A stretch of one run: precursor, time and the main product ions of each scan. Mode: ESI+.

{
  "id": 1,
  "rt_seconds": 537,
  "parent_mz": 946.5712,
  "mzs": [146.9853, 147.1680, 158.9684, 184.8947, 200.9491, 216.9258, 226.9503, 268.9641, 352.7926, 599.4112, 599.4864, 605.5366, 627.4417, 627.5370, 628.5392, 751.5354, 752.5303, 753.5229, 808.5413, 810.4534, 810.5958, 811.5231, 811.5989, 812.4047, 812.5219, 812.6165, 813.4974, 864.6652],
  "intensities": [62, 5, 7, 5, 9, 7, 14, 6, 5, 5, 6, 12, 8, 32, 13, 41, 19, 10, 6, 9, 100, 13, 48, 6, 38, 9, 12, 6]
}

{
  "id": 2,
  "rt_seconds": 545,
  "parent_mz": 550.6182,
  "mzs": [140.0754, 148.9445, 158.9597, 226.9510, 296.2311, 296.3276, 297.3277, 298.3474, 300.3253, 313.1775],
  "intensities": [31, 27, 53, 56, 37, 100, 29, 59, 30, 32]
}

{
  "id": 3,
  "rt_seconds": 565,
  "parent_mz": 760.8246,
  "mzs": [158.9671, 167.9870, 184.0315, 184.0764, 185.0771, 200.9531, 216.9271, 218.9226, 226.9514, 252.8794, 294.9315, 312.0333, 323.2538, 352.8622, 352.9046, 353.9139, 354.8908, 367.0827, 621.4863, 628.4828],
  "intensities": [12, 3, 9, 100, 10, 9, 32, 13, 56, 4, 8, 4, 4, 5, 5, 4, 3, 3, 4, 3]
}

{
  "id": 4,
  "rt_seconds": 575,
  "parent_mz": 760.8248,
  "mzs": [158.9668, 184.0758, 185.0823, 186.0758, 189.0547, 200.9538, 210.1932, 216.9237, 218.9243, 226.9515, 227.9618, 285.0009, 294.9364, 352.9008, 353.7940, 354.8716, 362.9280, 379.9734, 420.7914, 420.8715, 561.2694],
  "intensities": [18, 100, 6, 5, 5, 10, 6, 46, 18, 100, 9, 5, 13, 18, 5, 6, 15, 5, 7, 6, 5]
}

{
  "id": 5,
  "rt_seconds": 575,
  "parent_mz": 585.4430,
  "mzs": [138.0635, 158.9688, 175.9556, 190.9548, 200.9638, 216.9211, 218.9236, 226.9554, 248.8928, 256.2798, 483.3702, 511.3888, 529.3898, 530.4021, 583.5806, 585.4504],
  "intensities": [3, 5, 4, 4, 5, 4, 5, 10, 3, 4, 3, 5, 12, 6, 3, 100]
}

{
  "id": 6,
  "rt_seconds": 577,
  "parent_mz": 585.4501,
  "mzs": [158.9685, 176.0325, 176.9858, 226.9572, 243.9411, 244.8435, 245.0139, 273.0294, 310.8188, 483.3690, 529.3776, 568.4924, 585.4479],
  "intensities": [9, 6, 6, 7, 11, 7, 6, 5, 5, 5, 8, 5, 100]
}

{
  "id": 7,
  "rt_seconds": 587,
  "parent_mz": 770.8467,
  "mzs": [97.0780, 158.9674, 184.0720, 208.8995, 226.8970, 226.9542, 227.9495, 294.9431, 362.9285, 430.8895, 430.9223, 768.5840],
  "intensities": [3, 21, 8, 3, 5, 100, 4, 6, 12, 4, 6, 4]
}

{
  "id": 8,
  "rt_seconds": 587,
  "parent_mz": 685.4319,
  "mzs": [685.4313],
  "intensities": [100]
}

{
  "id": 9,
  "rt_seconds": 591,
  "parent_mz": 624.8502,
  "mzs": [158.9676, 216.9252, 218.9188, 226.9545, 228.9627, 287.9527, 306.9400, 311.9507, 329.9441, 352.8926, 413.9622, 415.9565, 455.9861, 475.9482, 477.9785, 540.0059, 558.0226, 559.5027, 560.5217, 622.0312, 623.0416],
  "intensities": [13, 11, 11, 22, 4, 3, 3, 4, 4, 5, 7, 4, 8, 4, 13, 18, 4, 4, 3, 100, 20]
}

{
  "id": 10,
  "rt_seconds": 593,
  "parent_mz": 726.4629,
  "mzs": [216.9254, 226.9497, 685.2784, 685.4318, 686.4400, 687.4374],
  "intensities": [4, 5, 6, 100, 49, 12]
}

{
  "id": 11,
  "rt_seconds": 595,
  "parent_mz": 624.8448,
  "mzs": [148.9360, 158.9669, 184.8967, 200.9561, 213.0130, 214.9894, 216.8828, 216.9226, 218.9100, 218.9255, 226.8836, 226.9531, 227.9607, 294.9413, 331.9612, 336.9229, 393.9655, 415.9629, 455.9828, 477.9892, 539.9844, 540.0141, 541.0132, 558.0111, 559.4962, 621.8869, 622.0283, 623.0295],
  "intensities": [6, 22, 4, 9, 6, 3, 4, 28, 6, 10, 4, 40, 4, 4, 5, 4, 5, 4, 7, 16, 15, 15, 5, 8, 5, 6, 100, 37]
}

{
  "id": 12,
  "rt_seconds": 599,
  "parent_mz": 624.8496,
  "mzs": [125.9982, 135.0055, 158.9639, 200.9539, 216.9252, 218.9092, 226.9539, 265.9425, 269.9225, 289.9432, 331.9507, 340.3526, 353.8973, 391.9726, 393.9447, 393.9784, 455.9879, 475.9866, 477.9946, 539.9124, 540.0075, 541.0057, 558.0136, 621.8065, 621.9237, 622.0263, 622.9454, 623.0355],
  "intensities": [4, 5, 13, 6, 27, 7, 37, 4, 4, 4, 3, 3, 3, 3, 5, 4, 4, 8, 8, 3, 23, 7, 7, 3, 8, 100, 3, 26]
}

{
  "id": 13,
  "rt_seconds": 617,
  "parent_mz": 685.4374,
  "mzs": [135.0067, 158.9666, 200.9561, 216.9118, 226.9495, 228.9520, 260.1115, 280.8983, 294.9355, 343.0123, 355.0790, 359.0065, 400.9867, 685.4303],
  "intensities": [5, 14, 8, 13, 15, 5, 4, 5, 4, 5, 5, 7, 5, 100]
}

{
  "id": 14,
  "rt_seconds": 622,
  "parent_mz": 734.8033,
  "mzs": [135.0068, 158.9702, 184.0686, 200.9540, 226.9530, 270.9871, 294.9019, 294.9411, 337.0876, 362.9149, 454.9332],
  "intensities": [15, 23, 9, 9, 100, 6, 4, 9, 5, 5, 4]
}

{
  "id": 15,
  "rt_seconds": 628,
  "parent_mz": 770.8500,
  "mzs": [158.9694, 184.0756, 226.8975, 226.9515, 227.9583, 294.9442, 362.9118, 704.6152],
  "intensities": [13, 6, 4, 100, 5, 10, 8, 4]
}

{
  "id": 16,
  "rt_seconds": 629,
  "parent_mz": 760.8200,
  "mzs": [158.9635, 162.0469, 167.9897, 184.0770, 200.9492, 216.9243, 218.9290, 226.9532, 275.0038, 284.9081, 294.9413, 351.0260, 352.8844, 354.8907, 355.0844, 362.9170, 363.9298, 420.8829, 421.9135, 422.8697, 430.9159, 486.9866, 673.5161, 757.5651, 758.5858],
  "intensities": [23, 6, 6, 100, 8, 52, 16, 100, 6, 7, 10, 6, 8, 7, 6, 5, 6, 8, 6, 10, 6, 7, 6, 6, 7]
}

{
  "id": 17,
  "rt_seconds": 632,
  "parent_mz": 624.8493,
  "mzs": [135.0068, 158.9278, 158.9668, 200.9398, 200.9543, 204.9799, 216.9233, 218.9169, 226.9222, 226.9530, 270.9925, 290.9294, 309.9580, 340.3672, 353.9525, 393.9595, 413.9692, 415.9471, 455.9407, 475.9915, 477.9966, 540.0032, 541.0020, 558.0284, 603.0117, 621.9197, 622.0251, 623.0252],
  "intensities": [6, 7, 42, 9, 12, 8, 26, 14, 7, 43, 5, 8, 6, 6, 5, 8, 6, 7, 5, 14, 13, 27, 5, 10, 5, 10, 100, 26]
}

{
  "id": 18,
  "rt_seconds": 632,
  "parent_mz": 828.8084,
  "mzs": [146.9821, 158.9721, 200.9528, 216.9221, 217.1532, 218.9046, 218.9244, 226.9538, 227.9553, 230.9659, 270.9771, 285.0589, 294.9449, 352.8762, 352.9053, 362.9149, 367.9367, 420.8719, 430.8778, 430.9191, 647.5338],
  "intensities": [8, 15, 13, 31, 5, 7, 15, 100, 10, 7, 8, 6, 12, 7, 18, 9, 5, 19, 7, 10, 6]
}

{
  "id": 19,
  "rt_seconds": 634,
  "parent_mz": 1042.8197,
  "mzs": [146.9855, 158.9699, 200.9514, 216.9261, 226.8859, 226.9526, 265.9628, 294.9269, 326.8951, 328.9364, 336.9208, 361.8105, 362.8967, 362.9306, 363.9314, 430.9190, 431.9286, 449.9313, 498.8943, 500.9280, 566.8888, 567.8754, 627.5488, 632.9274, 781.5178, 810.6033, 819.5974, 905.7871],
  "intensities": [6, 11, 7, 10, 7, 100, 6, 15, 7, 7, 12, 5, 14, 41, 6, 70, 8, 6, 29, 7, 15, 6, 7, 6, 7, 7, 6, 7]
}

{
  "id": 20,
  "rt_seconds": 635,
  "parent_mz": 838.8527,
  "mzs": [146.9897, 158.9667, 226.9563, 227.9579, 294.8986, 294.9352, 362.9264, 430.9080, 498.8989],
  "intensities": [4, 9, 100, 5, 3, 8, 27, 16, 5]
}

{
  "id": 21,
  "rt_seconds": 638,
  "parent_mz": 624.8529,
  "mzs": [158.9685, 175.0424, 184.9790, 200.9485, 201.9972, 216.8820, 216.9282, 217.9302, 218.9246, 226.8911, 226.9537, 245.9471, 289.9406, 372.9639, 393.9828, 413.9761, 477.8917, 477.9952, 539.8937, 539.9969, 541.0175, 557.9809, 558.0227, 621.7896, 622.0323, 622.9584, 623.0111, 623.0439],
  "intensities": [21, 4, 5, 10, 4, 4, 30, 6, 16, 5, 27, 5, 6, 4, 4, 5, 7, 8, 4, 26, 4, 4, 8, 4, 100, 9, 16, 16]
}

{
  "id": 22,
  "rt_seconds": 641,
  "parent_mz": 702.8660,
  "mzs": [158.9686, 226.9543, 294.9407, 362.9213, 430.9143],
  "intensities": [31, 100, 5, 10, 5]
}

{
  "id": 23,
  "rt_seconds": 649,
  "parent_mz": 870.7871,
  "mzs": [158.9619, 163.0005, 172.0219, 218.8787, 226.9518, 294.9348, 310.9303, 326.9271, 327.9203, 362.9274, 393.8815, 430.8997, 460.8743, 460.9339, 531.1266, 622.4896, 804.4916, 867.6862],
  "intensities": [10, 7, 6, 6, 100, 15, 7, 5, 6, 32, 7, 22, 7, 6, 5, 6, 6, 9]
}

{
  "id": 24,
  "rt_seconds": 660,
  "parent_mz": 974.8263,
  "mzs": [140.0686, 158.9661, 168.0114, 226.9515, 227.9525, 294.8076, 294.9355, 298.9782, 362.8769, 362.9285, 430.9120, 498.8870, 500.8628, 566.8806, 600.4958, 633.4243, 772.5989],
  "intensities": [6, 6, 4, 100, 5, 5, 25, 7, 14, 52, 52, 12, 5, 13, 5, 5, 5]
}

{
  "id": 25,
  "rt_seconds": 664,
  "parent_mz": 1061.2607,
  "mzs": [158.9663, 226.0442, 226.9525, 239.0851, 270.9811, 294.9344, 299.0641, 299.2059, 300.0483, 355.0760, 362.9293, 430.8909, 430.9224, 445.9384, 447.8984, 488.8625, 498.9097, 515.8925, 625.9423, 781.4756, 810.6046, 1058.9415, 1059.0565, 1059.1425, 1059.2660, 1061.2567],
  "intensities": [17, 9, 71, 13, 13, 11, 17, 6, 7, 9, 15, 13, 15, 7, 12, 11, 8, 7, 6, 6, 7, 7, 9, 32, 86, 100]
}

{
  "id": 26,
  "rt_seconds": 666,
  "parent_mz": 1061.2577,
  "mzs": [158.9390, 160.9789, 200.9520, 226.9546, 239.0984, 241.1021, 270.9900, 297.0992, 298.0124, 299.0644, 300.0498, 301.0456, 355.0710, 356.0724, 357.0678, 359.9705, 362.9235, 363.9258, 430.9140, 447.8853, 498.8826, 515.8881, 582.9721, 820.5229, 855.6948, 1059.0825, 1059.2539, 1061.2565],
  "intensities": [8, 6, 6, 34, 13, 5, 6, 9, 5, 8, 17, 5, 6, 5, 5, 7, 16, 7, 18, 11, 5, 12, 5, 6, 7, 14, 100, 100]
}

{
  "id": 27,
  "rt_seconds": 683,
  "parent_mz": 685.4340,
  "mzs": [135.9706, 158.9710, 226.9466, 346.9837, 547.0117, 617.4994, 685.4304],
  "intensities": [5, 5, 5, 5, 6, 5, 100]
}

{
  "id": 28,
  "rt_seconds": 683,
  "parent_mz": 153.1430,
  "mzs": [96.0902, 97.0834, 111.0965, 125.1086, 153.1406],
  "intensities": [7, 4, 8, 6, 100]
}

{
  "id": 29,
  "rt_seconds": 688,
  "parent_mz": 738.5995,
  "mzs": [106.9606, 135.0025, 226.9510, 265.9597, 280.3127, 355.0766, 670.4962, 670.6088, 670.6863, 671.6143, 672.5938],
  "intensities": [5, 5, 31, 5, 5, 5, 11, 100, 6, 28, 10]
}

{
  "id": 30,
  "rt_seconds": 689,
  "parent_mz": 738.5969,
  "mzs": [158.9615, 207.0984, 226.9511, 280.9606, 311.0138, 350.0629, 489.0104, 502.9744, 670.6038, 671.4709, 671.5665, 671.6074, 672.6099],
  "intensities": [11, 4, 32, 6, 5, 4, 5, 7, 100, 6, 21, 33, 13]
}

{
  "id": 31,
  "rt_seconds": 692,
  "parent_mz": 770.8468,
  "mzs": [158.9683, 184.0767, 226.9532, 227.9585, 294.9330, 362.9168, 430.9141, 498.8912],
  "intensities": [19, 4, 100, 5, 12, 12, 6, 4]
}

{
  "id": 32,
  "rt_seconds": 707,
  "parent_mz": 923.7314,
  "mzs": [95.0944, 551.5064, 573.2625, 573.4879, 577.5235, 599.5074, 600.4860, 610.2604, 855.7373, 856.4450, 856.7463, 856.8214, 857.7198, 857.7611, 858.7084],
  "intensities": [6, 8, 5, 9, 12, 18, 8, 6, 100, 6, 44, 9, 20, 17, 6]
}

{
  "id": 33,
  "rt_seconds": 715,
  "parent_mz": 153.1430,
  "mzs": [97.0862, 98.0865, 113.1160, 121.0762, 125.1032, 153.1433],
  "intensities": [6, 5, 6, 5, 13, 100]
}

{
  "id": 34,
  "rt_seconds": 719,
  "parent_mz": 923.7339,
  "mzs": [99.0912, 239.2427, 464.1608, 549.4485, 551.5045, 560.4103, 577.5313, 599.4991, 599.5370, 600.4891, 600.5322, 601.5386, 853.7223, 855.5078, 855.6024, 855.6541, 855.7481, 856.7474, 857.7498, 857.8049, 858.7679],
  "intensities": [5, 5, 6, 7, 8, 5, 6, 11, 9, 6, 5, 6, 6, 6, 8, 41, 100, 59, 22, 7, 5]
}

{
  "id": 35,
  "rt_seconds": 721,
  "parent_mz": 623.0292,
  "mzs": [123.0139, 185.9517, 206.9722, 265.9415, 285.9365, 331.9557, 351.9558, 475.9711, 540.0021, 557.9935, 558.0300, 621.3918, 621.4481],
  "intensities": [26, 46, 33, 25, 27, 55, 30, 46, 100, 30, 77, 31, 38]
}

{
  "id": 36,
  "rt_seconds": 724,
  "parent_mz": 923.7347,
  "mzs": [273.0125, 551.5050, 573.4465, 573.4808, 577.5235, 599.5037, 600.4485, 855.5443, 855.7437, 856.5409, 856.7557, 857.7491, 858.7424],
  "intensities": [6, 9, 6, 11, 14, 8, 8, 6, 100, 7, 61, 23, 16]
}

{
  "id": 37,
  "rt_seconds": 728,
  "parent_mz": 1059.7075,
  "mzs": [158.9675, 226.9086, 226.9510, 498.9055, 577.5074, 583.8926, 855.6696, 855.7573, 857.6925, 882.7295],
  "intensities": [64, 11, 100, 6, 6, 6, 9, 8, 6, 8]
}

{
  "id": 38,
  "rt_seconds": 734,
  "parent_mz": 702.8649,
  "mzs": [158.9682, 226.9531, 227.9596, 294.9378, 362.9253, 430.9109],
  "intensities": [10, 100, 4, 7, 27, 13]
}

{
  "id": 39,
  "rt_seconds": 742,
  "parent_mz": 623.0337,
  "mzs": [269.9319, 274.9322, 288.9350, 289.9486, 291.9435, 311.9480, 331.9478, 333.9426, 349.9678, 351.9462, 353.9572, 354.9442, 393.9746, 395.9701, 413.9788, 415.9759, 416.9503, 455.9921, 457.9880, 475.9918, 477.9130, 477.9900, 478.9726, 539.8871, 540.0054, 541.0095, 558.0134, 623.0344],
  "intensities": [6, 5, 7, 12, 6, 6, 9, 5, 5, 10, 9, 5, 26, 6, 18, 21, 7, 26, 7, 27, 7, 61, 5, 6, 98, 12, 38, 100]
}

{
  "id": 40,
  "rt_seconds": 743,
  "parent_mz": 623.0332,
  "mzs": [204.9821, 268.9848, 269.9348, 285.9542, 287.9512, 289.9474, 291.9352, 311.9512, 331.9563, 351.9680, 352.9538, 373.9586, 391.9678, 393.9702, 413.9792, 414.9598, 415.9681, 455.9878, 457.9821, 475.9917, 477.9903, 494.0101, 539.8885, 540.0026, 541.0181, 558.0182, 559.0001, 623.0314],
  "intensities": [4, 5, 5, 4, 6, 7, 5, 4, 7, 11, 4, 7, 5, 33, 13, 4, 11, 19, 7, 23, 42, 5, 6, 100, 8, 29, 5, 88]
}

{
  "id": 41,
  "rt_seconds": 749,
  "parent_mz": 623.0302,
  "mzs": [125.9941, 204.9740, 227.9977, 269.9435, 287.9467, 289.9441, 290.9308, 291.9315, 292.9222, 311.9466, 329.9615, 331.9518, 333.9436, 351.9584, 353.9587, 393.9731, 395.9671, 413.9788, 415.9688, 455.9863, 457.9709, 475.9936, 477.9867, 478.9786, 540.0059, 541.0083, 558.0189, 623.0323],
  "intensities": [6, 6, 4, 7, 8, 7, 7, 5, 5, 5, 5, 16, 4, 13, 5, 24, 6, 20, 19, 20, 7, 26, 39, 7, 100, 16, 39, 83]
}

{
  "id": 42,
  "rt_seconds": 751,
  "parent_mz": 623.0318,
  "mzs": [269.9334, 274.9372, 289.9397, 290.9293, 291.9371, 329.9571, 331.9541, 351.9586, 352.9480, 353.9579, 373.9571, 391.9760, 393.9717, 395.9702, 411.9837, 413.9792, 415.9735, 416.9715, 455.9868, 457.9880, 475.9937, 477.9887, 478.9709, 540.0050, 541.0129, 558.0178, 559.0183, 623.0341],
  "intensities": [5, 4, 6, 6, 6, 4, 13, 10, 5, 4, 5, 4, 24, 6, 4, 15, 11, 4, 19, 6, 21, 30, 6, 100, 10, 33, 4, 87]
}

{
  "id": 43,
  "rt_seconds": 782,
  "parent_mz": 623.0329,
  "mzs": [245.9420, 269.9342, 287.9519, 289.9450, 291.9401, 309.9553, 311.9500, 329.9576, 331.9564, 333.9492, 351.9610, 353.9566, 373.9639, 393.9715, 395.9688, 413.9775, 415.9731, 455.9860, 457.9838, 475.9934, 476.9948, 477.9900, 478.9736, 540.0060, 541.0078, 558.0167, 559.0229, 623.0314],
  "intensities": [4, 4, 4, 9, 7, 5, 4, 5, 16, 4, 11, 6, 4, 20, 6, 16, 18, 23, 6, 23, 4, 40, 5, 100, 14, 34, 4, 86]
}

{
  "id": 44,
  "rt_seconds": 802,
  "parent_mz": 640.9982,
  "mzs": [383.0064, 474.0445, 518.0101, 601.9838, 602.0233, 603.0231],
  "intensities": [18, 20, 19, 43, 100, 23]
}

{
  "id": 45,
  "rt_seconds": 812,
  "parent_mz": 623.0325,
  "mzs": [125.9965, 269.9392, 274.9295, 287.9490, 289.9417, 290.9280, 291.9413, 309.9510, 311.9490, 329.9600, 331.9551, 351.9598, 352.9425, 353.9548, 393.9712, 395.9673, 413.9780, 415.9725, 455.9897, 457.9858, 475.9929, 477.9888, 478.9906, 540.0065, 541.0126, 558.0183, 559.0079, 623.0316],
  "intensities": [4, 4, 4, 6, 9, 4, 4, 4, 4, 5, 14, 10, 5, 6, 24, 6, 15, 14, 21, 7, 26, 42, 5, 100, 11, 35, 4, 79]
}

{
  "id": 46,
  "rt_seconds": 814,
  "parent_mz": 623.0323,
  "mzs": [204.9753, 245.9401, 269.9406, 287.9490, 289.9441, 290.9289, 291.9392, 329.9575, 331.9529, 333.9500, 351.9590, 353.9573, 373.9626, 393.9699, 395.9662, 413.9746, 415.9698, 416.9631, 455.9851, 457.9813, 475.9907, 477.9894, 478.9864, 540.0061, 541.0062, 558.0162, 559.0237, 623.0327],
  "intensities": [4, 4, 6, 6, 9, 4, 4, 4, 15, 5, 11, 5, 5, 27, 5, 18, 16, 4, 21, 9, 24, 43, 7, 100, 14, 35, 5, 97]
}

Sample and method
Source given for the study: animalia
Acquired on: maXis
Preparation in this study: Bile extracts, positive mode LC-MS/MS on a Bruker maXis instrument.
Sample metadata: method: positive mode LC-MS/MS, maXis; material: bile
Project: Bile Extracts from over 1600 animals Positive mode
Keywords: Bile Acids, Animals, Bile Salts
Repository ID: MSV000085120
